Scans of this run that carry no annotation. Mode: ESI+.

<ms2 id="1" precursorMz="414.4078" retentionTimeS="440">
<mz>396.2657 204.1702 150.1465 382.2650 395.2638 397.2491 412.3302 394.2415 383.2674 269.1995</mz>
<intensity>100 61 59 52 35 34 33 27 25 21</intensity>
</ms2>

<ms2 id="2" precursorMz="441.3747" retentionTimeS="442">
<mz>423.2311 421.2248 424.2533 405.2551 422.2467 407.2519 387.2668 403.2296 406.2148 309.1799</mz>
<intensity>100 37 31 30 18 13 12 12 12 10</intensity>
</ms2>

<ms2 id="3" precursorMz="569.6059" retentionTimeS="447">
<mz>509.2740 510.2828 353.1486 511.2815 354.1978</mz>
<intensity>100 27 11 3 3</intensity>
</ms2>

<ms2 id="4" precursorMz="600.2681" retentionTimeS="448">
<mz>368.0839 436.1147 352.0965 368.9944 271.0746 292.0852 411.0995 350.0450 532.1044 437.0285</mz>
<intensity>100 95 44 29 18 15 12 11 11 11</intensity>
</ms2>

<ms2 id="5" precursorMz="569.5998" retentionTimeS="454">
<mz>509.2489 510.2629 353.1825 511.2652 552.2200 553.2018 551.0721 508.2917 523.0818 524.0751</mz>
<intensity>100 30 16 8 3 2 2 2 2 1</intensity>
</ms2>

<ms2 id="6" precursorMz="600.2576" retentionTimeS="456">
<mz>368.0750 557.0610 582.0602 436.1080 581.0182 556.0083 352.1042 369.1061 583.1238 437.1249</mz>
<intensity>100 62 61 60 54 42 39 38 37 30</intensity>
</ms2>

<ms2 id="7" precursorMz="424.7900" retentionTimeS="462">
<mz>407.2511 405.2580 406.2869 389.2602 408.2617 387.2696 173.0912 337.2317 309.1569 215.0627</mz>
<intensity>100 88 29 21 19 19 15 12 11 11</intensity>
</ms2>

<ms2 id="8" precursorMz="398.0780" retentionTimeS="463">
<mz>157.1006 378.2482 379.1440 378.9137 396.2794 337.1980 327.1820 310.1266 382.1976 380.3593</mz>
<intensity>100 83 47 40 40 37 36 34 33 31</intensity>
</ms2>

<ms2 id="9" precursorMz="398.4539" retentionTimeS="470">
<mz>379.2018 253.1359 380.2538 381.2707 368.0810 157.1082 211.0902 310.9489 396.2922 283.1092</mz>
<intensity>100 96 67 64 45 35 32 29 24 24</intensity>
</ms2>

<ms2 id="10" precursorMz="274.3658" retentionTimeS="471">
<mz>256.2643 230.2931 255.1414 102.1311 242.0170 144.1369 229.1781 242.2514 257.2405 228.1548</mz>
<intensity>100 10 8 5 4 4 3 3 2 2</intensity>
</ms2>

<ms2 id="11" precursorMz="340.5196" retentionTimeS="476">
<mz>211.1231 322.1658 305.1127 323.0799 310.1312 279.1234 311.1182 199.1378 251.1513 253.1034</mz>
<intensity>100 56 42 33 32 28 26 25 23 23</intensity>
</ms2>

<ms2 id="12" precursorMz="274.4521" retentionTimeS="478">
<mz>256.2346 102.1190 254.2527 255.1163 257.1530 230.1877 226.8344 232.9972 144.0803 213.0613</mz>
<intensity>100 20 16 15 11 10 8 8 7 6</intensity>
</ms2>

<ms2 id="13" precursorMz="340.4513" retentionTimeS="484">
<mz>211.1466 292.1418 322.1657 311.1483 310.1228 253.1290 281.1049 305.1306 251.1891 279.1773</mz>
<intensity>100 71 56 48 45 40 38 31 28 27</intensity>
</ms2>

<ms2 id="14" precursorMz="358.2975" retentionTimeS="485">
<mz>340.1475 170.0975 292.1350 341.1172 330.1539 285.2271 153.1402 322.1564 311.1114 314.0827</mz>
<intensity>100 30 22 16 7 6 6 5 4 4</intensity>
</ms2>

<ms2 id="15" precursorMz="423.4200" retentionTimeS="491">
<mz>405.2368 406.1801 395.2914 407.2914 387.2395 307.2139 267.1461 323.1839 335.1473 351.1875</mz>
<intensity>100 21 20 16 16 11 11 10 10 10</intensity>
</ms2>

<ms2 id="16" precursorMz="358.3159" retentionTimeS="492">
<mz>340.1845 171.1373 155.1610 153.1257 170.0509 341.0843 339.1217 314.2162 172.1713 292.1535</mz>
<intensity>100 58 36 35 33 25 21 21 21 17</intensity>
</ms2>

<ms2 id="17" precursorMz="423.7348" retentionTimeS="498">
<mz>405.2697 407.2930 387.2046 337.2169 377.3185 389.2318 353.1624 257.1324 406.2650 395.3063</mz>
<intensity>100 62 35 32 20 17 16 14 13 12</intensity>
</ms2>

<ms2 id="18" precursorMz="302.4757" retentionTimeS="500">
<mz>142.0310 161.0874 283.1007 265.0969 102.1016 259.0156 124.0856 284.2939 255.1070 285.0586</mz>
<intensity>100 21 15 13 11 8 7 7 7 5</intensity>
</ms2>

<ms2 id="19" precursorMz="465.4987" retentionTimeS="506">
<mz>395.1859 447.2464 449.2627 446.1921 448.3204 448.0577 420.1546 394.2432 406.1531 396.1912</mz>
<intensity>100 100 74 44 34 30 26 26 24 23</intensity>
</ms2>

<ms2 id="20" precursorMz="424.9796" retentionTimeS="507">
<mz>407.2667 405.2567 406.2582 337.1816 408.2538 387.2960 389.2494 335.1629 267.1799 353.1183</mz>
<intensity>100 99 32 26 25 22 19 12 11 11</intensity>
</ms2>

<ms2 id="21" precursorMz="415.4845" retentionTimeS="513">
<mz>119.0898 295.0787 277.0393 133.0831 397.1453 120.1340 247.0097 259.0385 151.1077 127.0936</mz>
<intensity>100 26 16 13 10 7 6 6 5 4</intensity>
</ms2>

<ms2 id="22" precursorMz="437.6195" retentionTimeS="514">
<mz>303.0749 419.2183 418.2183 304.0707 421.3108 243.1538 259.0754 399.3502 420.1437 407.1146</mz>
<intensity>100 25 20 13 9 8 7 6 6 5</intensity>
</ms2>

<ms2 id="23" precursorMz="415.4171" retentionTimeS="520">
<mz>119.1105 295.1083 397.1437 133.0764 277.0692 120.1382 247.1157 398.1712 127.0423 259.0419</mz>
<intensity>100 24 17 16 14 11 7 7 6 6</intensity>
</ms2>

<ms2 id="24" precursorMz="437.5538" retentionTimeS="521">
<mz>303.0594 419.2194 161.0573 420.2081 165.1250 421.1962 304.0886 418.2829 207.1612 267.1589</mz>
<intensity>100 73 38 35 31 25 21 18 15 15</intensity>
</ms2>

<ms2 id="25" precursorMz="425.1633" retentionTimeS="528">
<mz>407.2643 405.2277 408.2794 389.2764 173.0791 406.2500 379.2793 243.1589 387.3058 390.2614</mz>
<intensity>100 28 25 17 14 10 9 9 7 7</intensity>
</ms2>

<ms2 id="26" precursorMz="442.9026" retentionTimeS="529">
<mz>425.2502 423.2621 407.2750 426.2710 405.2227 424.2828 355.2011 341.1765 408.2502 329.1939</mz>
<intensity>100 37 25 22 14 10 9 7 6 6</intensity>
</ms2>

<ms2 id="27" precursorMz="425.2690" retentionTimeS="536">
<mz>173.1155 407.2617 405.2308 243.1608 297.2214 244.1990 406.2203 379.3026 389.2436 147.1452</mz>
<intensity>100 28 24 20 18 11 8 8 7 6</intensity>
</ms2>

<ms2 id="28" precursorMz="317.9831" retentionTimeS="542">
<mz>300.3142 282.3129 298.1652 299.1379 120.0586 106.1257 270.3313 301.1196 304.1448 265.2841</mz>
<intensity>100 72 15 12 9 8 8 5 5 5</intensity>
</ms2>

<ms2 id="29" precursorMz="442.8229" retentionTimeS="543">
<mz>423.2365 425.2530 405.2328 424.2765 406.2801 407.2504 426.2628 341.2185 283.2296 161.1407</mz>
<intensity>100 95 36 32 25 23 22 16 15 12</intensity>
</ms2>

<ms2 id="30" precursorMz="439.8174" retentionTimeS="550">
<mz>161.0988 423.2385 279.2117 421.2970 405.2652 162.1053 422.1935 403.2673 243.1096 269.1691</mz>
<intensity>100 27 26 22 14 12 11 7 7 6</intensity>
</ms2>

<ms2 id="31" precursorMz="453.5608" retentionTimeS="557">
<mz>175.1304 436.2892 435.2520 176.0685 279.2245 437.1529 434.2600 431.6578 433.4738 413.1325</mz>
<intensity>100 14 14 12 6 6 4 4 3 3</intensity>
</ms2>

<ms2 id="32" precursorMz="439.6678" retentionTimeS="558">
<mz>421.2785 423.2469 161.1648 422.1954 405.2480 403.2238 381.2719 227.1255 323.1758 283.1473</mz>
<intensity>100 62 52 43 21 20 18 17 14 10</intensity>
</ms2>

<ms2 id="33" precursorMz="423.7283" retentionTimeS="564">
<mz>165.1153 405.2402 407.3064 379.2314 299.0981 281.0718 389.2068 406.3052 387.2420 179.1076</mz>
<intensity>100 69 35 18 14 13 12 12 12 9</intensity>
</ms2>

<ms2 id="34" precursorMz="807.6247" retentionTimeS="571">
<mz>742.3116 743.2823 744.3216 788.2667 789.0868 483.1487</mz>
<intensity>100 46 13 2 1 1</intensity>
</ms2>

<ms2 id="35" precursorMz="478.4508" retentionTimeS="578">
<mz>337.2656 460.2570 338.2365 461.2377 459.2388 441.2176 462.1932 339.2680 323.2346 419.1674</mz>
<intensity>100 22 20 14 14 3 2 2 2 2</intensity>
</ms2>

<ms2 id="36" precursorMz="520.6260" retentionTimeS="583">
<mz>502.3273 184.0510 503.2613 504.3367 185.0957 443.2670 389.3550</mz>
<intensity>100 32 31 5 1 1 1</intensity>
</ms2>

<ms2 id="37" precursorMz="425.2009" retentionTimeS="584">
<mz>389.2693 407.2802 390.2788 408.2939 361.3069 379.3346 337.2108 291.2213 309.2048 283.1686</mz>
<intensity>100 55 35 17 14 12 9 5 5 4</intensity>
</ms2>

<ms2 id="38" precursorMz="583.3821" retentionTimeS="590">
<mz>541.0471 565.0134 542.0459 566.0277 523.0536 543.0747 567.0366 549.9728 526.0016 524.0873</mz>
<intensity>100 54 27 18 10 7 5 4 4 3</intensity>
</ms2>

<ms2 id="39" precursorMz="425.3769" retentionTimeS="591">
<mz>389.2677 407.2665 390.2109 406.2391 408.2519 337.2236 361.3441 281.1360 362.2073 396.2178</mz>
<intensity>100 75 30 23 21 10 8 8 7 7</intensity>
</ms2>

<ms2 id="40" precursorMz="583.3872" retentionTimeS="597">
<mz>541.0345 565.0217 566.0309 542.0393 551.0363 566.9938 523.0589 524.0025 552.0308 552.9457</mz>
<intensity>100 82 31 30 14 7 6 4 4 4</intensity>
</ms2>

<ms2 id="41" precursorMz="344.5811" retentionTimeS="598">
<mz>120.1625 300.3732 102.1027 326.1990 301.2888 327.9539 299.2165 266.3220 325.1488 285.2093</mz>
<intensity>100 54 39 12 11 10 8 8 7 7</intensity>
</ms2>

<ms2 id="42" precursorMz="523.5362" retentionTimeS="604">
<mz>262.0772 244.1427 362.1189 280.1005 263.1275 363.2024 234.2370 180.1623 245.1009 281.0543</mz>
<intensity>100 85 79 32 18 17 14 13 11 9</intensity>
</ms2>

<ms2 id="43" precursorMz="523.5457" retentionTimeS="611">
<mz>184.0730 504.3220 505.3034 262.1112 244.1318 362.1566 185.0783 280.1319 506.3261 245.1043</mz>
<intensity>100 87 28 12 10 8 5 4 4 3</intensity>
</ms2>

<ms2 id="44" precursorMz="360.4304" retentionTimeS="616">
<mz>342.1750 332.2172 343.1660 175.1638 333.2081 177.1869 186.0954 170.1299 156.1043 130.0756</mz>
<intensity>100 35 25 18 9 8 6 5 4 4</intensity>
</ms2>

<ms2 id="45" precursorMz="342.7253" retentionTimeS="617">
<mz>288.1418 300.1173 289.1220 213.1712 286.1484 283.1324 301.1013 173.1225 255.1944 325.1938</mz>
<intensity>100 64 32 27 25 21 20 14 13 13</intensity>
</ms2>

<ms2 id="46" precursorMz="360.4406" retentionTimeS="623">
<mz>342.1676 332.1705 343.1814 175.1502 177.2085 333.2361 186.0469 170.1451 130.0695 176.1694</mz>
<intensity>100 36 20 16 9 7 4 4 3 3</intensity>
</ms2>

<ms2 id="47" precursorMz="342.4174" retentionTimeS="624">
<mz>288.1302 300.1191 213.1361 283.0865 286.0941 289.1137 255.1069 173.1261 187.1475 325.1123</mz>
<intensity>100 64 34 27 22 22 21 19 18 12</intensity>
</ms2>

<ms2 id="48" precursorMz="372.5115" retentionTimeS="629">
<mz>283.2604 116.1413 300.2780 284.2493 282.3081 354.3523 310.2422 355.1018 301.2571 336.2397</mz>
<intensity>100 25 23 18 15 14 11 8 7 4</intensity>
</ms2>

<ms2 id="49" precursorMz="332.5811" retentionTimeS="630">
<mz>240.2607 313.2059 177.1929 241.2139 170.0510 314.2676 288.1945 203.1754 271.2224 257.0650</mz>
<intensity>100 29 18 15 5 5 4 4 4 3</intensity>
</ms2>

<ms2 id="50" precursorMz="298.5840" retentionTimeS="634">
<mz>268.2269 251.8657 281.3030 162.9902 142.1780 253.1740 282.2357 186.0734</mz>
<intensity>100 49 43 38 22 9 6 2</intensity>
</ms2>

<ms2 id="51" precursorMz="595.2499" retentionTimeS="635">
<mz>298.0546 299.0779 297.0180 300.0007 283.0243 268.9433 532.9990</mz>
<intensity>100 13 10 2 2 1 1</intensity>
</ms2>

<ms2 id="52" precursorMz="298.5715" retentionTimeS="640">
<mz>183.0530 178.9907 279.3372 279.1240 205.0226 237.1103 270.0734</mz>
<intensity>100 77 75 50 19 12 5</intensity>
</ms2>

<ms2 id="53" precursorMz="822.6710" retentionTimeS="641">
<mz>661.2424 384.1710 400.1444 645.2491 561.2355 662.2312 385.1488 803.3170 545.1965 646.2565</mz>
<intensity>100 77 49 44 33 32 17 17 17 15</intensity>
</ms2>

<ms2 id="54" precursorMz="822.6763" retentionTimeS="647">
<mz>764.3051 765.2834 661.2570 384.1485 803.3486 663.2618 400.1613 766.3314 561.2061 599.2529</mz>
<intensity>100 45 28 11 11 9 9 8 8 8</intensity>
</ms2>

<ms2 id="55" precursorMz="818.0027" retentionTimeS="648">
<mz>800.3263 801.2687 782.3370 783.3179 742.2635 743.2958 799.4078 802.3281 742.9490</mz>
<intensity>100 42 35 22 11 6 2 2 1</intensity>
</ms2>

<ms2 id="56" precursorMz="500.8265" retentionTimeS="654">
<mz>482.3629 485.2561 483.3228 268.9916 359.1568 419.2000 481.3226 484.3664 421.2000 314.1433</mz>
<intensity>100 85 31 22 21 16 13 10 8 8</intensity>
</ms2>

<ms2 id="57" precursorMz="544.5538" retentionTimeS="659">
<mz>377.3043 378.2950 393.3137 411.2564 175.1463 269.1331 251.1417 394.3020 267.2361 171.1070</mz>
<intensity>100 25 23 16 9 7 5 5 5 4</intensity>
</ms2>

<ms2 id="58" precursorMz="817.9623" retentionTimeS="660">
<mz>800.3414 801.3204 782.3453 799.4160 783.3720 694.3062 798.3326 695.2867 810.4399 262.0775</mz>
<intensity>100 47 10 10 10 8 5 5 2 1</intensity>
</ms2>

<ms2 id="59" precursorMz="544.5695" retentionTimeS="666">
<mz>377.3116 378.3091 393.3060 175.1096 411.3521 269.1404 375.2922 526.2556 173.0889 412.2978</mz>
<intensity>100 29 21 15 11 7 5 4 4 4</intensity>
</ms2>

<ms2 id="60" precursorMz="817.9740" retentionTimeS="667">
<mz>800.3382 801.2802 798.4290 782.3333 783.3157 799.3757 539.1600 695.3493 694.3234 262.0817</mz>
<intensity>100 32 17 14 12 10 4 3 3 3</intensity>
</ms2>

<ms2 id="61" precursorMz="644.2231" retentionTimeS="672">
<mz>626.2902 627.3029 459.2160 625.3881 628.2753 417.2257 624.3898 562.4186 277.1232 399.2681</mz>
<intensity>100 49 12 12 8 7 7 6 6 5</intensity>
</ms2>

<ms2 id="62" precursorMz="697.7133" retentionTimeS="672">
<mz>435.2920 453.2742 436.2866 454.2104 423.3036 417.3126 679.1448 405.3277 667.4175 679.3564</mz>
<intensity>100 47 19 13 12 11 10 8 7 7</intensity>
</ms2>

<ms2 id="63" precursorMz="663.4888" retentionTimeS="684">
<mz>549.2426 336.1351 449.2313 550.2587 337.1650 218.1337 354.1553 450.2447 551.2811 338.1560</mz>
<intensity>100 78 30 27 15 10 8 7 7 2</intensity>
</ms2>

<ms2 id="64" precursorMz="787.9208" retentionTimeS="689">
<mz>770.3353 771.2482 262.1606 244.1198 263.1344 542.1543 785.3177 524.2083 523.2271 784.3862</mz>
<intensity>100 37 25 18 14 7 6 6 5 4</intensity>
</ms2>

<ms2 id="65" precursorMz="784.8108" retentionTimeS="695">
<mz>262.1067 244.1620 362.2006 263.1006 541.1517 234.0782 523.2839 524.1691 756.2765 245.2123</mz>
<intensity>100 37 16 15 15 14 11 9 9 8</intensity>
</ms2>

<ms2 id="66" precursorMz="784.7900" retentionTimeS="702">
<mz>262.0889 244.1425 523.2285 541.0562 263.1221 362.1761 623.2418 234.1438 280.0637 245.0616</mz>
<intensity>100 55 25 17 14 12 9 8 8 7</intensity>
</ms2>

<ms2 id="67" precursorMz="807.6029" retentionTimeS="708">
<mz>645.2662 384.1666 646.2449 545.2222 385.1473 546.2368 266.1215 647.2426 402.1749 547.1631</mz>
<intensity>100 73 39 34 16 12 9 6 5 3</intensity>
</ms2>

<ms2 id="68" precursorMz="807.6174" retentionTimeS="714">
<mz>645.2312 384.1328 545.1979 646.2177 385.1557 546.1684 266.1058 402.2220 647.1359 788.2800</mz>
<intensity>100 61 39 34 13 11 8 5 5 4</intensity>
</ms2>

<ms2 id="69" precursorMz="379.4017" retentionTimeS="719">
<mz>253.1744 309.2401 295.2047 199.1374 145.1220 159.1371 213.1255 281.2122 254.1881 185.1723</mz>
<intensity>100 83 69 30 28 20 20 20 18 18</intensity>
</ms2>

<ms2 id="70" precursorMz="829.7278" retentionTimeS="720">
<mz>784.3149 785.2683 262.0942 244.1330 541.1655 523.1422 542.1761 540.7779 623.2469 245.1006</mz>
<intensity>100 44 25 16 11 7 4 3 2 2</intensity>
</ms2>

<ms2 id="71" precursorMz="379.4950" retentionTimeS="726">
<mz>253.1591 309.2680 295.1720 145.1355 199.1418 159.1323 281.2058 255.2015 310.2451 267.2041</mz>
<intensity>100 82 46 30 26 23 23 22 22 21</intensity>
</ms2>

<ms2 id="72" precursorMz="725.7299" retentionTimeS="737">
<mz>435.2916 453.2525 436.2979 707.5030 417.2641 423.2845 454.3130 405.2797 695.3850 708.4867</mz>
<intensity>100 57 32 20 19 12 12 11 9 8</intensity>
</ms2>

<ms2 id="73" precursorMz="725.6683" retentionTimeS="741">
<mz>435.2875 453.2859 436.3034 454.2852 405.3232 707.3522 417.2699 423.3057 708.1428 708.4857</mz>
<intensity>100 60 29 17 15 15 14 9 6 6</intensity>
</ms2>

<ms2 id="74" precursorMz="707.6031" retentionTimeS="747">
<mz>435.2809 689.3625 417.2609 690.4009 436.2904 399.2353 405.3300 453.3289 418.2876 690.0607</mz>
<intensity>100 68 67 30 30 22 20 18 18 14</intensity>
</ms2>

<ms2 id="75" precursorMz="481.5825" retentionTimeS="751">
<mz>355.2086 356.1983 465.2685 357.2053 283.1569 435.2898 463.3755 379.2862 464.1954 451.4850</mz>
<intensity>100 25 12 10 8 5 3 2 2 2</intensity>
</ms2>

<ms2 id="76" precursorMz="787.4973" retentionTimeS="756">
<mz>435.3235 707.3992 453.2658 689.3901 417.3369 409.2480 770.2778 436.3470 625.2951 671.4990</mz>
<intensity>100 60 23 22 17 12 9 9 9 9</intensity>
</ms2>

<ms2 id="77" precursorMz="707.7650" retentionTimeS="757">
<mz>435.2821 689.4158 417.3204 690.4033 436.2833 399.2973 405.2471 453.3080 377.2299 418.2746</mz>
<intensity>100 78 48 32 26 19 16 13 11 10</intensity>
</ms2>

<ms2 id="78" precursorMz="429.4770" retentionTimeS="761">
<mz>411.2960 383.3199 393.2810 412.3031 287.1861 384.2756 285.1714 394.2867 241.2013 365.3443</mz>
<intensity>100 40 37 24 23 11 10 10 10 10</intensity>
</ms2>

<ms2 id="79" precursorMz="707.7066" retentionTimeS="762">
<mz>435.2935 689.4500 417.3037 436.3214 399.3058 453.2808 377.2560 418.2789 405.2839 690.1360</mz>
<intensity>100 76 57 29 22 20 18 18 15 15</intensity>
</ms2>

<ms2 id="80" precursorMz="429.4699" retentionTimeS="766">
<mz>411.2855 410.2940 311.3298 393.2789 383.3130 287.1302 309.3154 341.2230 392.2741 305.1300</mz>
<intensity>100 63 47 26 24 24 19 8 8 8</intensity>
</ms2>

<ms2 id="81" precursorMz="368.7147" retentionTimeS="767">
<mz>324.2725 348.8087 327.0430 333.1275 307.3342 291.0529 351.2990 325.0530 296.2005 350.1857</mz>
<intensity>100 39 35 31 31 31 29 28 25 25</intensity>
</ms2>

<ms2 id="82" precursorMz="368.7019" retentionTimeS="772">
<mz>324.3268 349.2255 351.2185 326.9073 325.1753 291.2095 271.1624 237.0315 175.0848 353.6780</mz>
<intensity>100 47 38 36 33 21 20 19 19 17</intensity>
</ms2>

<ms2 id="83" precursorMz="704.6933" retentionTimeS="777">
<mz>591.2851 364.1862 477.2441 592.2570 365.1808 478.2544 232.1223 382.1624 577.2384 350.1823</mz>
<intensity>100 93 42 21 17 12 10 9 8 7</intensity>
</ms2>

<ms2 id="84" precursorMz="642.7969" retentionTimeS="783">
<mz>625.3848 415.2016 626.3441 416.1613 343.0065 327.1689 265.1032 221.1330 299.1368 624.4281</mz>
<intensity>100 31 23 7 7 5 4 4 3 3</intensity>
</ms2>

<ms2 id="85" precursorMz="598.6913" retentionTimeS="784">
<mz>581.3510 582.3074 371.2180 343.1813 299.2059 493.3508 177.1350 580.4858 221.0906 265.0563</mz>
<intensity>100 25 21 5 5 3 3 3 2 2</intensity>
</ms2>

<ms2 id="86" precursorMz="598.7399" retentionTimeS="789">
<mz>581.3416 582.3524 371.1435 343.1837 221.1195 265.0803 327.1341 537.2770 283.1136 580.6153</mz>
<intensity>100 23 13 5 5 4 4 4 4 3</intensity>
</ms2>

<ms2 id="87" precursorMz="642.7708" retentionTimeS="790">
<mz>625.3942 626.3597 415.1765 299.1262 343.2723 221.1053 311.2881 581.4137 416.2563 607.3966</mz>
<intensity>100 35 19 12 11 10 9 6 6 5</intensity>
</ms2>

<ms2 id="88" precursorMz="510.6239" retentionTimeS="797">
<mz>493.3605 494.3095 283.2136 256.2575 495.3779 327.1390 492.2137 463.0290 177.1417 299.2729</mz>
<intensity>100 31 17 12 7 3 2 2 2 2</intensity>
</ms2>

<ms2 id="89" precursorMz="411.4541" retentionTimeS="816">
<mz>285.1693 269.1562 173.1061 353.2456 191.0993 393.2514 341.2307 251.1376 145.1187 121.0614</mz>
<intensity>100 68 61 41 40 39 28 25 22 22</intensity>
</ms2>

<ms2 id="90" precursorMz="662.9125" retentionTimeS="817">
<mz>380.3008 551.2719 607.2858 381.3550 495.2197 496.2064 552.2727 608.3721 643.4261 489.2649</mz>
<intensity>100 45 38 34 19 10 8 6 4 3</intensity>
</ms2>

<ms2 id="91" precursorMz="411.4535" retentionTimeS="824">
<mz>393.3145 354.2114 339.1675 285.1444 269.1508 392.3145 353.2153 190.1187 394.3222 242.1193</mz>
<intensity>100 93 64 46 36 36 35 30 29 25</intensity>
</ms2>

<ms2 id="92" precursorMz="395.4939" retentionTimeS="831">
<mz>311.2320 377.3126 269.1897 251.1693 293.2080 378.3189 312.2233 307.2432 325.1923 294.2006</mz>
<intensity>100 83 35 31 29 27 15 15 11 9</intensity>
</ms2>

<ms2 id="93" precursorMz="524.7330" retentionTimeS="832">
<mz>507.3368 508.3245 509.3253 327.1401 506.3840 270.3405 506.8138 490.3942 315.2057 479.2888</mz>
<intensity>100 41 39 30 11 9 7 6 5 5</intensity>
</ms2>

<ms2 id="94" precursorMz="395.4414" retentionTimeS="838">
<mz>377.3113 311.2139 378.2775 269.1774 293.1961 251.1328 376.3233 271.2147 307.2018 339.2360</mz>
<intensity>100 42 23 13 12 10 10 7 6 6</intensity>
</ms2>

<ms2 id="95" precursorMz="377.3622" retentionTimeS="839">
<mz>251.1736 157.1131 159.1409 197.1057 195.0494 171.0963 223.0964 293.1694 249.1760 252.1766</mz>
<intensity>100 86 48 36 35 32 27 26 26 22</intensity>
</ms2>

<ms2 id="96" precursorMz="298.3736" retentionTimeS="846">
<mz>157.0983 183.1160 169.0673 195.1452 133.1114 143.0972 197.0932 184.0280 145.0735 155.0730</mz>
<intensity>100 73 44 34 26 19 14 12 10 10</intensity>
</ms2>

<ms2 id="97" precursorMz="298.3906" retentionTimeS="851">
<mz>213.0809 279.0840 159.1925 157.0240 199.0530 158.0033 225.2718 165.1650 109.0840 224.1134</mz>
<intensity>100 77 69 66 59 51 47 46 45 45</intensity>
</ms2>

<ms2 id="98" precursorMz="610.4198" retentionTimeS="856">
<mz>355.0270 356.0189 268.9553 357.0494 284.9786 269.9619 414.9443 270.9393 370.9716 286.9634</mz>
<intensity>100 31 14 12 10 4 3 3 2 2</intensity>
</ms2>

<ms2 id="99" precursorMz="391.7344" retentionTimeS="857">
<mz>149.0357 289.1411 177.1571 307.1580 376.2456 279.0496 167.0101 321.2149 267.2237 249.0820</mz>
<intensity>100 61 55 39 38 36 36 34 29 24</intensity>
</ms2>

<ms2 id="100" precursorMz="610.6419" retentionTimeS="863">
<mz>355.0551 356.0180 356.9785 268.9451 284.9566 371.0309 269.9311 270.9107 286.0002 286.9733</mz>
<intensity>100 29 13 13 7 4 3 3 3 2</intensity>
</ms2>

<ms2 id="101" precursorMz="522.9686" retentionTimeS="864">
<mz>270.3354 298.3736 299.3331 477.3338 272.2248 505.3903 296.3508 504.0883 419.3003 297.2901</mz>
<intensity>100 86 30 8 6 5 5 4 4 4</intensity>
</ms2>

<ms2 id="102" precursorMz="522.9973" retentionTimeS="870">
<mz>298.3483 299.3043 507.4079 505.2045 506.3289 504.2344 507.0473 269.2565 486.4237 465.4164</mz>
<intensity>100 29 26 21 16 12 11 10 10 9</intensity>
</ms2>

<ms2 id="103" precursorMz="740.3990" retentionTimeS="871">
<mz>233.1668 715.0403 291.0909 732.5167 425.2796 323.1254 737.4693 541.3287 714.5563 489.3488</mz>
<intensity>100 62 62 51 51 50 46 46 45 43</intensity>
</ms2>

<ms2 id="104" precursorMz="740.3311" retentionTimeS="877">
<mz>737.4659 233.1178 558.3066 674.3575 473.5681 415.4448 541.3923 270.2444 553.2917 425.3766</mz>
<intensity>100 72 68 63 57 51 50 46 45 45</intensity>
</ms2>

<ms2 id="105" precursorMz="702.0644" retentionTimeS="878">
<mz>429.0157 445.0536 355.0266 430.0174 371.0507 268.9431 667.6826 446.0463 223.0161 372.0101</mz>
<intensity>100 42 28 14 13 13 10 9 7 5</intensity>
</ms2>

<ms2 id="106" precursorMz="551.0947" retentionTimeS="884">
<mz>535.3782 298.3511 299.3250 534.8927 283.1186 296.3367 341.1972 385.3105 447.4241 487.0846</mz>
<intensity>100 84 16 6 5 4 4 2 1 1</intensity>
</ms2>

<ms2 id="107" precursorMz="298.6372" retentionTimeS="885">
<mz>184.1782 280.1784 139.0219 207.9283 198.9282 245.1780 253.8344 100.1152 252.7357 255.2565</mz>
<intensity>100 98 92 71 58 53 50 48 48 46</intensity>
</ms2>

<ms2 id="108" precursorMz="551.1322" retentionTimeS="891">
<mz>298.3372 535.3727 299.3745 283.1014 296.3304 534.7751 341.2635 491.4201 505.2085 359.2094</mz>
<intensity>100 96 19 7 5 4 4 3 3 3</intensity>
</ms2>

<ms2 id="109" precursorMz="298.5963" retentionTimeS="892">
<mz>133.0583 279.1215 157.0841 173.1156 271.1475 263.9903 199.0530 217.2405 256.9903 256.2094</mz>
<intensity>100 72 52 45 34 33 28 27 21 20</intensity>
</ms2>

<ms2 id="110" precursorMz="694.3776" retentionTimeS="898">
<mz>233.1013 291.0579 676.3897 505.4750 674.5143 632.2852 585.9613 615.3279 540.3490 404.9959</mz>
<intensity>100 75 70 48 48 45 44 44 36 36</intensity>
</ms2>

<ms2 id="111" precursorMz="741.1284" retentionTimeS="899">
<mz>233.0784 738.5559 549.7396 655.6840 291.1200 694.2971 505.3233 670.2251 737.4644 732.4983</mz>
<intensity>100 48 46 44 42 41 41 40 39 38</intensity>
</ms2>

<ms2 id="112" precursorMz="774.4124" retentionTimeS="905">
<mz>233.0361 465.0103 446.2411 718.4430 510.4296 615.2861 511.9541 747.3716 754.5297 656.4461</mz>
<intensity>100 68 61 56 55 50 50 47 47 42</intensity>
</ms2>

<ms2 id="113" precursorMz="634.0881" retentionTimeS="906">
<mz>283.2679 255.3026 284.2863 615.3578 617.3752 617.0344 465.2663 616.3523 176.1786 533.2386</mz>
<intensity>100 21 19 18 14 13 9 7 7 6</intensity>
</ms2>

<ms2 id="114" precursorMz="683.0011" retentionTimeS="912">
<mz>233.1762 429.1506 355.0164 646.2905 618.3486 374.3961 666.3958 659.0023 665.3468 561.1544</mz>
<intensity>100 66 59 59 57 55 52 51 50 48</intensity>
</ms2>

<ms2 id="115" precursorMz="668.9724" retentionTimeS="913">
<mz>233.1383 411.1717 656.3911 632.3672 291.1318 659.7993 528.8240 655.7531 548.2411 447.2953</mz>
<intensity>100 99 93 77 77 69 69 64 63 61</intensity>
</ms2>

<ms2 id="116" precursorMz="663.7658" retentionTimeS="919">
<mz>607.3375 551.2922 552.2950 608.2670 495.2497 496.2871 553.2737 609.2690 497.2413 489.4229</mz>
<intensity>100 85 36 29 27 16 4 3 3 2</intensity>
</ms2>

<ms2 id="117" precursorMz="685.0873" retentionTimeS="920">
<mz>666.3981 355.0665 665.3454 428.9588 517.7096 673.5884 413.2138 595.7401 494.4699 385.2265</mz>
<intensity>100 96 88 87 78 75 70 68 65 61</intensity>
</ms2>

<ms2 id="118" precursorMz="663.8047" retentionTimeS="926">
<mz>607.3384 551.3008 552.2794 608.3243 495.2469 496.3039 553.2427 497.3242 609.3057 551.8777</mz>
<intensity>100 85 35 35 22 13 6 5 3 3</intensity>
</ms2>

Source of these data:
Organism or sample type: Fungi
Instrument: amaZon X
Study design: Crude extracts of many fungal strains isolated from plant root endosphere were profiled by UPLC-ESI-MS/MS for chemotaxonomy. Each run is a different strain in pure culture.
Preparation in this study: Crude extracts of fungal strains in pure culture analysed by UPLC-ESI-MS/MS on an amaZon X ion trap.
Material: crude extract of pure fungal culture
Method: UPLC-ESI-MS/MS, amaZon X
Setting: root endosphere isolate
Data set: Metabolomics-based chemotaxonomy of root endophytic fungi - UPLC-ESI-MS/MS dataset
